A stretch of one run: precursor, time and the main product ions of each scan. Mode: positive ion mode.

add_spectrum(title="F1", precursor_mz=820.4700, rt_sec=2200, peakList=[(500.296,25),(521.505,22),(523.433,15),(547.547,35),(549.582,43),(560.249,27),(561.533,18),(563.568,12),(575.449,25),(636.405,21),(637.495,13),(655.172,13),(735.379,14),(760.421,41),(761.515,46),(762.335,16),(784.782,15),(798.735,14),(800.644,57),(801.479,100),(802.514,98),(803.432,44)])

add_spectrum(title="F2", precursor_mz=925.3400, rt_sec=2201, peakList=[(265.037,33),(279.126,19),(291.165,100),(335.177,28),(343.234,28),(351.130,29),(353.231,92),(387.185,26),(397.311,27),(399.335,21),(441.298,18),(469.230,33),(513.389,28),(573.242,46),(644.298,28),(646.250,21),(818.243,30),(837.234,48),(838.410,26),(865.771,21),(881.165,90),(895.222,19)])

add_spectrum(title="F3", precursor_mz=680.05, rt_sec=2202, peakList=[(309.272,3),(567.294,7),(568.237,3),(592.396,3),(605.276,8),(607.277,6),(611.532,3),(619.253,7),(623.204,27),(624.278,5),(635.485,3),(642.874,5),(643.628,3),(645.373,4),(649.494,7),(650.236,3),(660.407,6),(661.319,52),(662.642,53),(663.395,100),(669.646,3),(670.869,3)])

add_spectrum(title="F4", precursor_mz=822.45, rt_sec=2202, peakList=[(521.464,23),(522.560,12),(523.447,51),(547.428,13),(548.824,14),(549.450,100),(550.447,27),(551.528,50),(560.444,17),(561.458,23),(563.496,21),(577.569,27),(682.053,15),(683.338,20),(735.581,18),(761.371,45),(762.422,22),(763.529,16),(802.411,25),(803.344,45),(804.321,53),(805.182,16)])

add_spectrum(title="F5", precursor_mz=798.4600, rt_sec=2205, peakList=[(478.252,12),(495.396,9),(496.284,18),(523.443,29),(524.499,22),(537.497,21),(538.390,16),(542.214,27),(551.510,23),(630.058,7),(658.438,35),(698.713,8),(699.478,10),(738.392,61),(739.503,26),(760.773,100),(761.795,21),(762.836,59),(767.501,11),(779.239,35),(780.328,24),(781.477,18)])

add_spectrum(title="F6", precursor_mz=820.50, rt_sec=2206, peakList=[(500.158,14),(521.442,18),(523.605,17),(547.459,14),(548.815,17),(549.472,55),(560.330,23),(561.535,13),(575.444,18),(636.482,10),(679.725,14),(681.481,19),(735.508,9),(759.479,13),(760.291,35),(761.426,21),(762.405,13),(773.398,11),(800.519,24),(801.453,100),(802.410,100),(803.352,35)])

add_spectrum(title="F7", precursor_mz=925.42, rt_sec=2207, peakList=[(265.131,21),(291.197,70),(305.276,27),(309.040,53),(311.191,20),(317.111,24),(319.346,20),(335.015,59),(397.078,43),(422.847,27),(440.921,55),(513.293,38),(529.380,78),(616.973,30),(646.273,36),(705.291,41),(819.145,23),(853.341,30),(881.348,100),(882.520,35),(906.273,20),(907.025,34)])

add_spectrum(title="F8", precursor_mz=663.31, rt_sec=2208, peakList=[(495.265,4),(551.219,40),(606.626,11),(607.403,100)])

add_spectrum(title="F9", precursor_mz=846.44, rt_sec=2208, peakList=[(542.203,47),(547.549,39),(549.323,58),(573.363,51),(574.834,25),(575.543,54),(705.634,25),(706.466,27),(725.453,24),(777.588,24),(785.407,94),(786.487,70),(787.370,42),(788.522,21),(809.679,21),(814.514,20),(823.975,26),(826.663,47),(827.606,78),(828.607,100),(829.712,65),(833.581,21)])

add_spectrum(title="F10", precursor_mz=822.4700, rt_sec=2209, peakList=[(502.376,15),(521.548,23),(522.602,15),(523.431,51),(547.353,21),(549.492,100),(550.528,26),(551.474,63),(560.333,17),(561.320,17),(563.471,17),(577.573,37),(591.459,12),(681.942,18),(761.002,19),(762.428,28),(763.384,16),(764.588,20),(803.297,57),(804.362,76),(805.332,45),(812.470,12)])

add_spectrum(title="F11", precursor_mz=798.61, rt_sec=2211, peakList=[(478.385,16),(496.391,58),(523.402,21),(524.481,65),(542.363,43),(552.427,29),(560.331,18),(625.749,16),(659.201,41),(724.475,18),(737.443,32),(738.397,85),(739.408,43),(760.162,21),(760.954,85),(761.790,59),(762.756,98),(765.464,27),(779.401,100),(780.414,62),(781.254,31),(782.588,18)])

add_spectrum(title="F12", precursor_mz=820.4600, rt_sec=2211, peakList=[(521.404,32),(523.532,9),(547.350,39),(548.540,12),(549.485,42),(560.233,19),(575.466,16),(636.389,11),(637.353,12),(679.526,10),(699.395,10),(735.492,12),(758.994,14),(760.290,48),(761.419,28),(762.486,13),(766.220,9),(800.501,59),(801.473,100),(802.468,77),(803.399,39),(810.035,13)])

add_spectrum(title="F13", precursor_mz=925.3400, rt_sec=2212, peakList=[(281.052,23),(291.154,100),(309.259,41),(317.289,18),(319.310,24),(353.235,23),(355.259,16),(386.907,24),(397.405,44),(431.306,19),(484.970,17),(485.807,16),(528.990,32),(557.429,26),(573.143,50),(574.123,16),(601.101,20),(642.937,17),(793.185,23),(799.365,24),(837.367,51),(881.185,48)])

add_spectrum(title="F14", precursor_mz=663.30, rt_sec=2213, peakList=[(550.495,4),(551.319,50),(606.551,10),(607.377,100)])

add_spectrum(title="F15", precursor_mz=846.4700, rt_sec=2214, peakList=[(542.234,36),(544.424,31),(547.343,40),(549.510,67),(573.611,53),(575.468,72),(662.576,34),(705.903,35),(707.238,49),(766.890,26),(785.509,98),(786.507,91),(787.503,68),(788.433,45),(810.763,24),(813.122,39),(814.830,25),(826.452,35),(827.646,100),(828.644,96),(829.605,69),(830.567,43)])

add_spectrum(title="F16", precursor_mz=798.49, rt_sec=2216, peakList=[(478.118,14),(496.284,21),(523.397,66),(524.342,24),(537.573,19),(538.516,10),(542.323,14),(551.466,21),(552.516,14),(614.499,11),(657.523,11),(658.569,10),(659.315,10),(737.379,21),(738.372,45),(739.499,29),(760.738,100),(761.779,24),(762.724,51),(779.187,34),(780.428,30),(787.342,9)])

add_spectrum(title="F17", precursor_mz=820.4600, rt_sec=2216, peakList=[(495.406,11),(500.349,13),(521.487,23),(523.607,12),(542.267,16),(547.412,23),(549.515,51),(560.407,11),(561.360,12),(575.516,15),(576.321,11),(637.495,13),(759.655,18),(760.529,27),(761.549,23),(774.312,16),(777.344,12),(784.623,12),(800.382,40),(801.474,100),(802.364,85),(803.344,30)])

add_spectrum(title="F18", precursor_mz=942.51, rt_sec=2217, peakList=[(291.156,11),(299.216,3),(317.262,2),(335.211,4),(353.113,5),(397.051,3),(441.092,4),(485.064,3),(513.264,2),(529.133,2),(573.311,3),(617.008,3),(661.035,4),(664.241,3),(843.455,2),(881.135,5),(882.311,3),(922.769,3),(923.611,2),(924.721,11),(925.367,100),(926.321,32)])

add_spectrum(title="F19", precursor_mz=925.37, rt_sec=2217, peakList=[(264.964,29),(291.171,89),(292.315,35),(323.087,42),(335.279,100),(343.190,36),(353.007,52),(397.109,42),(431.099,34),(441.325,39),(573.282,63),(575.815,21),(601.043,22),(612.829,20),(645.237,20),(655.898,20),(722.876,51),(826.379,24),(837.287,31),(838.046,58),(871.437,22),(881.540,65)])

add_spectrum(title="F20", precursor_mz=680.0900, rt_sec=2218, peakList=[(511.568,3),(542.770,2),(567.154,4),(605.266,10),(607.359,3),(610.754,3),(612.879,3),(619.051,2),(620.227,5),(621.718,2),(623.228,13),(624.287,3),(632.729,4),(633.490,2),(634.585,2),(643.331,5),(661.300,30),(662.506,26),(663.391,100),(669.553,2)])

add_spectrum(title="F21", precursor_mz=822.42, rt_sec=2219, peakList=[(521.405,14),(522.736,10),(523.537,29),(547.497,16),(549.307,100),(550.402,22),(551.552,38),(560.332,9),(563.392,13),(577.430,21),(621.732,8),(639.626,10),(666.813,8),(761.309,35),(762.381,9),(763.344,15),(764.593,8),(800.286,13),(802.472,16),(803.292,36),(804.389,30),(805.590,14)])

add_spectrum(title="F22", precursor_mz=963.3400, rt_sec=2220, peakList=[(265.198,27),(309.230,21),(328.935,59),(377.032,30),(397.388,31),(505.183,27),(529.383,55),(540.396,20),(548.903,44),(573.521,39),(617.067,44),(661.308,21),(663.749,34),(679.634,27),(685.261,28),(767.082,33),(831.061,20),(857.059,27),(903.482,48),(919.388,91),(945.273,100),(947.096,23)])

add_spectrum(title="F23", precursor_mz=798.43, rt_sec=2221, peakList=[(478.412,13),(496.360,16),(523.557,68),(524.575,17),(537.381,25),(538.482,20),(542.289,27),(551.491,30),(552.509,21),(560.347,12),(579.555,11),(658.431,16),(737.209,13),(738.392,62),(739.404,37),(760.756,100),(761.826,26),(762.757,68),(766.517,10),(779.403,49),(780.444,48),(782.634,12)])

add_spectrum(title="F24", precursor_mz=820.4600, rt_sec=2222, peakList=[(521.422,33),(523.473,14),(542.421,12),(547.372,48),(549.463,45),(563.593,13),(575.309,20),(577.469,18),(637.444,12),(680.050,17),(681.158,14),(684.780,14),(760.526,24),(761.370,41),(762.402,14),(775.623,20),(788.029,12),(800.644,40),(801.706,100),(802.601,57),(803.409,36),(805.684,15)])

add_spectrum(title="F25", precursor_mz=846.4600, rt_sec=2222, peakList=[(526.238,26),(542.402,26),(543.309,20),(547.408,47),(549.553,22),(573.530,30),(575.389,96),(577.383,23),(663.842,31),(705.529,21),(707.530,40),(785.415,39),(786.242,53),(787.397,49),(809.914,27),(826.771,69),(827.590,65),(828.342,68),(829.289,100),(829.981,29),(831.556,36),(835.984,21)])

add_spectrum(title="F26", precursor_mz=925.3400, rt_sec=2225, peakList=[(291.310,89),(299.194,32),(309.046,45),(335.264,72),(343.264,33),(353.281,44),(371.109,33),(387.168,49),(485.147,50),(513.178,40),(645.425,46),(676.611,58),(730.563,41),(748.960,32),(787.056,30),(792.495,40),(793.514,30),(865.177,52),(881.249,100),(902.093,59),(906.741,32),(910.063,49)])

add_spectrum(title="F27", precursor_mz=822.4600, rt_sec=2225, peakList=[(521.382,28),(522.291,10),(523.453,30),(547.274,16),(548.341,10),(549.409,100),(550.391,31),(551.487,44),(560.210,12),(561.359,12),(563.562,21),(575.501,17),(577.556,19),(682.404,13),(683.368,10),(761.459,18),(762.496,20),(763.520,16),(803.208,47),(804.363,33),(805.249,30),(806.336,14)])

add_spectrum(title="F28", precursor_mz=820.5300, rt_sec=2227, peakList=[(500.179,25),(519.363,20),(521.538,36),(523.496,20),(547.452,52),(549.454,92),(619.380,27),(671.126,24),(679.228,17),(680.477,25),(735.462,16),(760.382,36),(761.380,58),(762.585,20),(790.451,19),(792.012,22),(797.834,17),(800.541,26),(801.480,100),(802.439,97),(803.370,60),(808.539,18)])

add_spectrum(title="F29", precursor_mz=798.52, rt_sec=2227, peakList=[(495.557,13),(496.326,35),(523.408,62),(524.547,63),(537.501,13),(538.416,17),(542.409,35),(551.556,44),(552.498,17),(614.379,14),(615.509,12),(657.682,21),(725.294,13),(737.239,19),(738.479,48),(739.315,37),(760.823,100),(761.850,41),(762.726,70),(779.421,50),(780.376,65),(781.492,15)])

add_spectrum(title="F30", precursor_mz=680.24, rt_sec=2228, peakList=[(623.256,7),(624.327,3),(661.385,11),(662.621,11),(663.337,100)])

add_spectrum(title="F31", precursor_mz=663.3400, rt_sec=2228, peakList=[(495.189,3),(551.180,47),(606.823,17),(607.434,100)])

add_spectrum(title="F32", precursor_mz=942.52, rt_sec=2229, peakList=[(291.205,10),(335.105,6),(353.181,6),(441.074,7),(485.128,4),(529.220,4),(617.289,4),(630.359,4),(661.384,5),(662.270,8),(857.384,4),(881.373,5),(882.498,5),(883.513,5),(884.537,4),(905.627,4),(913.507,4),(922.308,4),(923.343,7),(924.483,12),(925.383,100),(926.335,37)])

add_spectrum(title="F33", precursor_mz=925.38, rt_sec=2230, peakList=[(264.997,31),(291.347,100),(298.772,33),(307.164,46),(397.077,28),(403.196,59),(423.222,31),(467.223,29),(599.349,33),(645.124,42),(646.057,45),(649.057,39),(661.577,36),(705.516,48),(749.904,31),(758.469,56),(811.874,45),(866.567,29),(869.380,34),(874.838,78),(876.369,52),(881.473,56)])

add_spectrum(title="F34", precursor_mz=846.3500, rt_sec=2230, peakList=[(542.409,63),(544.277,18),(547.537,63),(549.530,49),(573.450,53),(575.416,79),(706.143,39),(707.231,41),(784.256,26),(785.313,67),(786.419,88),(787.327,25),(799.023,24),(803.443,24),(808.358,20),(810.814,32),(826.586,100),(827.503,100),(828.653,95),(829.585,43),(830.658,30),(835.712,34)])

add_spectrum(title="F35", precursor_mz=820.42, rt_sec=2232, peakList=[(520.596,10),(521.470,26),(523.417,22),(547.431,41),(549.446,73),(560.299,20),(575.414,39),(636.470,10),(680.022,12),(681.030,14),(758.493,16),(759.666,47),(760.603,30),(761.517,26),(762.401,15),(778.482,12),(800.484,48),(801.340,100),(802.366,57),(803.419,45),(804.517,19),(810.350,14)])

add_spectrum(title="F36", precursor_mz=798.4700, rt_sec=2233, peakList=[(495.744,15),(496.488,17),(523.444,98),(524.491,36),(537.427,27),(538.543,16),(542.282,22),(551.381,65),(552.461,18),(614.721,16),(657.182,18),(737.367,19),(738.455,68),(739.324,34),(760.739,100),(761.824,47),(762.856,79),(779.005,33),(780.360,40),(781.081,24),(781.847,17),(782.575,14)])

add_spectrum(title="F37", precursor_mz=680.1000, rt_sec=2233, peakList=[(542.650,3),(544.744,2),(567.236,4),(623.258,12),(624.110,3),(644.539,2),(647.234,2),(652.382,2),(660.683,5),(661.351,19),(662.511,21),(663.344,100)])

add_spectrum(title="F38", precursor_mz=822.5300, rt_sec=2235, peakList=[(521.231,17),(523.384,45),(535.542,12),(542.358,13),(547.531,13),(549.457,100),(550.417,49),(551.561,45),(561.168,19),(563.599,14),(575.553,19),(576.287,12),(577.516,33),(666.974,16),(681.794,11),(682.721,12),(762.331,19),(763.398,18),(803.465,46),(804.484,47),(805.339,29),(812.513,11)])

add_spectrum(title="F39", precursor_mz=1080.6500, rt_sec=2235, peakList=[(309.178,4),(341.270,4),(353.104,5),(385.309,6),(397.098,4),(415.179,5),(441.136,4),(485.044,3),(529.128,4),(800.283,3),(811.393,8),(812.444,3),(825.327,4),(867.720,3),(1019.234,6),(1020.315,4),(1047.899,4),(1060.625,6),(1061.401,4),(1062.852,15),(1063.506,100),(1064.422,30)])

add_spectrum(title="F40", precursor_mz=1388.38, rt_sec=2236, peakList=[(989.914,66),(1158.884,38),(1160.726,65),(1217.771,38),(1237.257,41),(1254.084,72),(1272.944,38),(1274.810,35),(1308.506,44),(1335.657,86),(1344.948,39),(1351.071,42),(1351.979,76),(1354.072,100),(1357.544,46),(1358.274,39),(1359.417,39),(1363.965,43),(1366.583,44),(1367.830,55),(1370.564,69),(1371.451,78)])

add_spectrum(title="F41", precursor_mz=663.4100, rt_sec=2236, peakList=[(495.259,4),(551.211,40),(552.334,4),(607.259,100),(608.286,12)])

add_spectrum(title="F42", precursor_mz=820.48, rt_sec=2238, peakList=[(521.394,41),(522.667,14),(543.324,14),(547.458,65),(548.716,14),(549.550,100),(560.170,17),(561.471,11),(563.416,17),(636.535,17),(663.557,20),(670.633,12),(681.650,15),(759.235,14),(760.369,46),(761.307,50),(762.499,16),(801.085,27),(801.796,100),(802.596,69),(803.596,49),(812.886,11)])

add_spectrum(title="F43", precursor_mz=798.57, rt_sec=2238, peakList=[(496.431,30),(523.388,36),(524.378,69),(538.344,15),(542.414,16),(551.645,13),(552.489,21),(604.994,14),(658.089,21),(659.067,29),(714.527,16),(737.251,32),(738.364,82),(739.295,67),(760.795,100),(761.680,49),(762.730,63),(778.768,15),(779.767,67),(781.052,53),(784.027,16),(789.130,16)])

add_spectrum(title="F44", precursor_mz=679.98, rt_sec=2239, peakList=[(542.566,2),(565.876,2),(567.116,4),(568.355,4),(605.321,4),(607.320,3),(619.343,5),(620.291,4),(623.214,22),(624.182,6),(635.340,3),(636.607,2),(641.052,3),(644.771,3),(653.167,3),(660.799,16),(661.550,27),(662.622,22),(663.377,100),(665.026,3),(669.369,2),(670.614,2)])

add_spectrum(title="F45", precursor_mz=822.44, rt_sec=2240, peakList=[(521.360,22),(523.529,42),(537.525,11),(547.493,18),(549.444,100),(550.504,26),(551.541,56),(561.412,11),(563.509,12),(575.341,9),(577.497,19),(682.775,11),(683.465,11),(685.659,10),(761.460,10),(762.483,16),(763.492,12),(802.590,26),(803.485,22),(804.370,60),(805.458,12),(809.426,10)])

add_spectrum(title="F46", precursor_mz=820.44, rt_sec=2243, peakList=[(521.402,35),(522.693,14),(523.532,16),(547.436,54),(548.291,17),(549.408,66),(560.605,16),(563.464,15),(575.481,49),(679.634,14),(758.895,15),(759.618,26),(760.447,21),(761.367,35),(783.185,14),(788.610,17),(797.240,14),(800.644,60),(801.553,100),(802.458,63),(803.247,41),(809.680,19)])

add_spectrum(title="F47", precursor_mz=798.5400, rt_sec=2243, peakList=[(496.261,23),(497.493,13),(523.437,49),(524.397,30),(538.458,17),(542.377,25),(551.696,14),(552.514,25),(649.182,18),(658.584,25),(737.585,13),(738.425,45),(739.457,35),(759.882,13),(760.854,100),(761.959,32),(762.969,55),(767.165,21),(771.088,16),(779.383,49),(780.341,29),(781.211,16)])

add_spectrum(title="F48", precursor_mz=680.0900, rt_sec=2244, peakList=[(540.098,2),(567.106,2),(579.166,2),(605.314,3),(612.673,3),(623.302,11),(660.622,4),(661.399,17),(663.200,100)])

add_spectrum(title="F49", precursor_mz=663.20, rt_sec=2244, peakList=[(495.325,3),(551.165,57),(606.555,22),(607.368,100)])

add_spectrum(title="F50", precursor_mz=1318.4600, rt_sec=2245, peakList=[(1061.814,8),(1073.827,9),(1131.318,11),(1182.179,11),(1203.913,10),(1219.366,8),(1230.639,10),(1243.881,11),(1247.461,8),(1255.512,37),(1263.643,8),(1267.939,11),(1273.727,12),(1276.416,13),(1281.620,10),(1288.014,100),(1294.401,30),(1297.683,8),(1300.644,15),(1302.746,10),(1309.233,8),(1310.437,9)])

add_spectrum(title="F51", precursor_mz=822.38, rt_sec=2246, peakList=[(521.415,21),(522.613,19),(523.539,39),(547.666,10),(549.383,100),(550.397,22),(551.411,28),(560.384,19),(563.491,16),(577.447,18),(637.530,11),(638.458,10),(667.553,9),(681.307,12),(682.475,16),(761.553,14),(762.412,12),(774.679,8),(802.421,17),(803.465,41),(804.372,45),(805.576,21)])

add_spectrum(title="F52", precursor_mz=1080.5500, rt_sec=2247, peakList=[(341.168,8),(385.143,13),(397.199,4),(415.196,3),(441.161,5),(649.085,3),(661.078,3),(688.635,3),(693.332,3),(811.226,3),(944.817,4),(983.758,3),(985.732,4),(1014.814,4),(1019.224,5),(1041.979,5),(1043.083,4),(1060.101,3),(1061.193,3),(1062.188,10),(1063.458,100),(1064.416,17)])

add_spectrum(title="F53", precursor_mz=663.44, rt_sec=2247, peakList=[(495.237,4),(551.203,38),(552.306,7),(607.282,100),(608.386,14)])

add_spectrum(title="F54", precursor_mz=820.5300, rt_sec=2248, peakList=[(495.187,10),(500.331,18),(521.548,24),(523.458,16),(542.442,15),(547.448,26),(549.500,67),(560.345,11),(561.433,11),(575.522,16),(671.235,11),(681.095,31),(760.266,39),(761.359,23),(762.323,25),(785.712,11),(788.440,14),(789.548,21),(791.554,19),(801.346,92),(802.297,71),(803.495,100)])

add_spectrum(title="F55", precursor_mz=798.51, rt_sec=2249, peakList=[(523.524,42),(524.398,45),(525.365,23),(537.499,19),(538.479,28),(539.160,11),(542.458,23),(551.482,27),(552.630,17),(658.537,34),(659.477,15),(734.399,13),(737.208,20),(738.284,40),(739.352,34),(760.823,100),(761.872,45),(762.843,61),(779.598,27),(780.349,37),(781.058,14),(781.891,13)])

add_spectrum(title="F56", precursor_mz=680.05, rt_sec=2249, peakList=[(567.277,3),(605.048,3),(611.782,2),(620.310,2),(623.218,10),(624.186,2),(633.403,2),(661.264,19),(663.225,100),(669.674,3)])

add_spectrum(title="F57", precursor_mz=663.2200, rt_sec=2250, peakList=[(495.304,7),(551.267,45),(605.290,2),(606.743,21),(607.440,100),(644.339,2)])

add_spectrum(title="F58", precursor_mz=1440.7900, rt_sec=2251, peakList=[(750.107,38),(1128.131,15),(1166.129,19),(1261.210,16),(1279.454,22),(1283.416,40),(1341.646,18),(1377.444,14),(1379.570,30),(1380.587,27),(1391.004,27),(1393.089,28),(1394.113,16),(1395.187,15),(1402.998,17),(1404.725,26),(1411.417,88),(1415.651,100),(1418.878,72),(1420.805,78),(1422.055,36),(1422.890,24)])

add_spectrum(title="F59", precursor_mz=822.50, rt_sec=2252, peakList=[(521.572,18),(523.542,38),(535.525,11),(547.436,15),(548.579,8),(549.535,100),(550.534,27),(551.484,46),(560.489,8),(563.585,13),(575.468,12),(577.552,23),(681.279,9),(683.311,14),(761.975,10),(762.696,10),(773.831,8),(787.499,10),(803.413,49),(804.373,41),(805.106,53),(812.604,8)])

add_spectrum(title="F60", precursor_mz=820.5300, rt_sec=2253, peakList=[(500.375,15),(521.538,30),(547.376,53),(549.431,100),(563.542,14),(575.538,17),(603.510,15),(636.519,22),(638.600,16),(680.512,15),(760.391,27),(761.426,17),(776.414,14),(783.326,25),(784.507,23),(788.388,15),(790.130,22),(797.078,14),(801.250,72),(802.220,51),(802.947,39),(803.604,31)])

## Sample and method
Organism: Picocystis sp.
Mass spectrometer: LTQ XL
Preparation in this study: Total lipid extracts of phytoplankton cultures analysed by LC-MS on an LTQ XL in positive ion mode.
Study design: Total lipid extracts of five marine eukaryotic phytoplankton cultures were profiled by intact polar lipid mass spectrometry in positive mode. The design compares lipid profiles across different phytoplankton species, with one Pelagomonas culture grown without iron.
Sample: extract: total lipid extract; method: LTQ XL, positive mode; strain: SENEW1
Title: Eukaryotic marine phytoplankton cultures total lipid extracts positive mode
MassIVE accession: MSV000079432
